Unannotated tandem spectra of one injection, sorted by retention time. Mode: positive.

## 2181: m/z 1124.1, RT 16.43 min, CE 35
large (> 33 %): [491.8,551.3,871.9,1009.0]

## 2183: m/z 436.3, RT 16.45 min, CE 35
large (> 33 %): [391.0]
small (≤ 8 %): [391.9,395.5]

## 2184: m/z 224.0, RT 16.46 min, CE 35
large (> 33 %): [183.0,207.1]
medium (8–33 %): [208.1]
small (≤ 8 %): [175.0,200.8]

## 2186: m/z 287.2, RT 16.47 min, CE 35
large (> 33 %): [124.9,149.1,160.9,199.2,217.1,224.7,228.0,246.3,269.7,279.1]
medium (8–33 %): [145.2,247.0]

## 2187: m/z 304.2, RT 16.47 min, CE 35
large (> 33 %): [262.8,263.9,286.9]
medium (8–33 %): [199.0,225.2,259.0,276.9,280.5,281.9]
small (≤ 8 %): [113.8,218.6,245.1,261.5]

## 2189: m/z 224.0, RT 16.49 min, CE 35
large (> 33 %): [182.9,207.2]
medium (8–33 %): [200.9,204.1,206.0,208.1]
small (≤ 8 %): [177.9,193.4]

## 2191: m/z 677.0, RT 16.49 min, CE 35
large (> 33 %): [606.6,636.7,650.6]
medium (8–33 %): [636.1,658.9]

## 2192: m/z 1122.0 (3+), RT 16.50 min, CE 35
large (> 33 %): [1919.9,1943.0,1960.0,1975.5,1983.0,1991.3,1995.6,1996.4]
medium (8–33 %): [1881.9,1883.6,1928.1,1941.7,1948.3,1952.0,1952.9,1955.8,1963.5,1988.5]

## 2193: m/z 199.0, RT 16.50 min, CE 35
large (> 33 %): [157.9]
medium (8–33 %): [81.0,82.9,85.4,87.3,91.5,92.9,95.0,107.1,109.4,110.9,116.9,121.0,127.7,171.3,181.0]
small (≤ 8 %): [71.0,122.0]

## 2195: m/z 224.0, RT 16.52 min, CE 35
large (> 33 %): [182.9]
medium (8–33 %): [165.1,177.7,201.0,207.0,208.0]
small (≤ 8 %): [103.6,174.6]

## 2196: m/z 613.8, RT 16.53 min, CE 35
large (> 33 %): [541.7,577.2,586.7,595.3]
medium (8–33 %): [269.1,356.0,486.1,523.8,572.9]

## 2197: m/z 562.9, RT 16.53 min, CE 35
large (> 33 %): [270.7,510.8,527.0]

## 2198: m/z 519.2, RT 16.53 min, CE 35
large (> 33 %): [500.9]

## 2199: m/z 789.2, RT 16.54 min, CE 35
large (> 33 %): [522.9]

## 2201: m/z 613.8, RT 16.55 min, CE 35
large (> 33 %): [463.4,469.4,576.7,577.9,593.1,594.9,596.1]
medium (8–33 %): [373.3,490.0,550.3]
small (≤ 8 %): [495.3]

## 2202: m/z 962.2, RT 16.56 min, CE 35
large (> 33 %): [930.5,943.8]
medium (8–33 %): [847.8,898.4,919.3]

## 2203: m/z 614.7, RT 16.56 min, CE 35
large (> 33 %): [570.2,592.7,596.6,597.5,611.0]

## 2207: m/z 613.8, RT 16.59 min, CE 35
large (> 33 %): [375.5,561.1,577.6]
medium (8–33 %): [252.7,318.4,485.7,525.6,550.6,556.4,572.9,573.8,576.8,584.8]

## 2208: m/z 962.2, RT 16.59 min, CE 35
large (> 33 %): [895.5,940.0,958.8]
medium (8–33 %): [400.6,796.9,899.8]

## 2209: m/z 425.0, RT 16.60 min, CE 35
large (> 33 %): [397.4]
medium (8–33 %): [106.9,237.2,278.3,297.1,301.4,377.2,383.3,392.2,394.2,409.3]
small (≤ 8 %): [189.3,365.2]

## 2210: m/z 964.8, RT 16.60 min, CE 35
large (> 33 %): [834.9,884.8]
medium (8–33 %): [926.6]

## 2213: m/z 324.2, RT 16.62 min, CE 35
large (> 33 %): [268.1]

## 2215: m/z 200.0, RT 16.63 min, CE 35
large (> 33 %): [158.8]
small (≤ 8 %): [98.0,172.1,176.8,181.8]

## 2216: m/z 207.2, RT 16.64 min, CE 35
large (> 33 %): [145.0,151.0]
medium (8–33 %): [88.9,133.0,178.7]
small (≤ 8 %): [160.9,166.0,186.2,189.1]

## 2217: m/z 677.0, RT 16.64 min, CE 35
large (> 33 %): [664.0]
medium (8–33 %): [273.0,298.9,350.1]

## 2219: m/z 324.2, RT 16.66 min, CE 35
large (> 33 %): [268.1]

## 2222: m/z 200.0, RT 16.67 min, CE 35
large (> 33 %): [158.9]
medium (8–33 %): [181.5]
small (≤ 8 %): [96.9,112.0,182.2]

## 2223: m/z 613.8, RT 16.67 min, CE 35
large (> 33 %): [595.2]

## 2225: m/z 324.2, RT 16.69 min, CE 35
large (> 33 %): [268.1]

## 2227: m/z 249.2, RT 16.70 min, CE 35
large (> 33 %): [114.9,173.0]
medium (8–33 %): [116.9,172.4,202.9,230.9]
small (≤ 8 %): [96.9,175.1,193.1,207.0]

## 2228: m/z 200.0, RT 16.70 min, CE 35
large (> 33 %): [158.9]
medium (8–33 %): [97.9,176.5,182.0,182.9]
small (≤ 8 %): [68.9]

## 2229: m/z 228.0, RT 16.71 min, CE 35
large (> 33 %): [186.9]
small (≤ 8 %): [210.1]

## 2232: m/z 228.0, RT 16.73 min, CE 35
large (> 33 %): [186.9]
small (≤ 8 %): [113.2,153.1,181.1,209.0]

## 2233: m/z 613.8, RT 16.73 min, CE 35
large (> 33 %): [192.1,204.5,239.5,452.9,517.2,590.3,610.7]
medium (8–33 %): [345.1]

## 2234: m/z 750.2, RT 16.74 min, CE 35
large (> 33 %): [215.8,338.4]

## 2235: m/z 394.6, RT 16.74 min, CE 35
large (> 33 %): [265.0,353.8,377.1]
medium (8–33 %): [149.1,191.1,305.0,314.7,334.2,338.9,347.8,349.0,358.0,361.3,382.5,394.7]
small (≤ 8 %): [180.6]

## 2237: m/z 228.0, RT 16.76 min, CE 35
large (> 33 %): [187.0]
small (≤ 8 %): [191.2,192.0,207.2,210.0]

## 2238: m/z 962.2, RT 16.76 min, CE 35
large (> 33 %): [628.6]

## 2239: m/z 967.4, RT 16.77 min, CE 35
large (> 33 %): [646.9,874.1]

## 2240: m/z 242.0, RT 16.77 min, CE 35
large (> 33 %): [200.9,210.3]
medium (8–33 %): [71.1,154.6,212.1,218.3,219.1,225.2]
small (≤ 8 %): [170.1]

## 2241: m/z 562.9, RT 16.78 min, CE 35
large (> 33 %): [530.1,544.5]
medium (8–33 %): [309.1,465.3,492.8,527.7,546.1]

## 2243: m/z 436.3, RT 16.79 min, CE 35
large (> 33 %): [391.1]
medium (8–33 %): [390.5]
small (≤ 8 %): [419.4]

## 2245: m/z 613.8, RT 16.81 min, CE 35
large (> 33 %): [570.7]

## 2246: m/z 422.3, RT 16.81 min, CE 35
large (> 33 %): [391.2]
medium (8–33 %): [372.7,403.5]
small (≤ 8 %): [363.0,376.0,380.5,392.2,408.2,422.5]

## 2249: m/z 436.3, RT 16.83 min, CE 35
large (> 33 %): [391.1]
small (≤ 8 %): [418.8]

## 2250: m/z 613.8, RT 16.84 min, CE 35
large (> 33 %): [549.8]
medium (8–33 %): [567.8,576.0,605.2]

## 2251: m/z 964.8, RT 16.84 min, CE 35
large (> 33 %): [928.6]
medium (8–33 %): [346.7,707.1]

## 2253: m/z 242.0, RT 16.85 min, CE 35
large (> 33 %): [200.9]
medium (8–33 %): [123.2,164.1,218.7]
small (≤ 8 %): [113.8,157.0,181.2,197.7,224.2]

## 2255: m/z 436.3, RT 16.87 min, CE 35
large (> 33 %): [391.2]
medium (8–33 %): [390.5]
small (≤ 8 %): [259.8,395.7]

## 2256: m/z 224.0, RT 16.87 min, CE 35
large (> 33 %): [182.9]
medium (8–33 %): [200.9,203.9,207.0]
small (≤ 8 %): [176.6,178.1,208.0]

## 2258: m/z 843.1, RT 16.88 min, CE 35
large (> 33 %): [821.2]

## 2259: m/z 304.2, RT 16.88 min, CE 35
large (> 33 %): [258.8,262.8,280.8,286.7]
medium (8–33 %): [146.3,199.3,263.8,281.7,287.5]

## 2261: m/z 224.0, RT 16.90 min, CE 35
large (> 33 %): [182.9]
medium (8–33 %): [206.9]
small (≤ 8 %): [151.6,205.9]

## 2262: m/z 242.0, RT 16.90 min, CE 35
large (> 33 %): [200.9]
medium (8–33 %): [218.9,221.4,224.0]
small (≤ 8 %): [195.4,198.0,210.0,213.8]

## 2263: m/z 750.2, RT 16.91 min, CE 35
large (> 33 %): [379.5,706.6]
medium (8–33 %): [516.8,687.6]

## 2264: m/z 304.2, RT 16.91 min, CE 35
large (> 33 %): [262.9,263.8,286.7]
medium (8–33 %): [258.7,283.7,287.4]
small (≤ 8 %): [183.2,193.8,199.5,208.2,260.4,262.3,281.0]

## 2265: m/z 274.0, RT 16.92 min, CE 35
large (> 33 %): [186.0,211.3,231.2,239.1,251.0,257.2]
medium (8–33 %): [163.4,231.9,233.2]

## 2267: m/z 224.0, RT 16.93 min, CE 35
large (> 33 %): [183.0,207.1]
small (≤ 8 %): [130.2,178.2]

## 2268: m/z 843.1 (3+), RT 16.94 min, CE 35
large (> 33 %): [1880.0,1943.0,1967.4,1975.9,1976.6,1982.3,1988.3,1996.0]
medium (8–33 %): [1928.5,1948.5,1949.5,1952.4,1956.1,1959.9,1968.2,1977.4,1984.8,1997.0]

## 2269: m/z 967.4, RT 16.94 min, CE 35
large (> 33 %): [876.4]
medium (8–33 %): [331.2]

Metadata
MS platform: LTQ-FT (Thermo Fisher Scientific)
Run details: blank injection
Title: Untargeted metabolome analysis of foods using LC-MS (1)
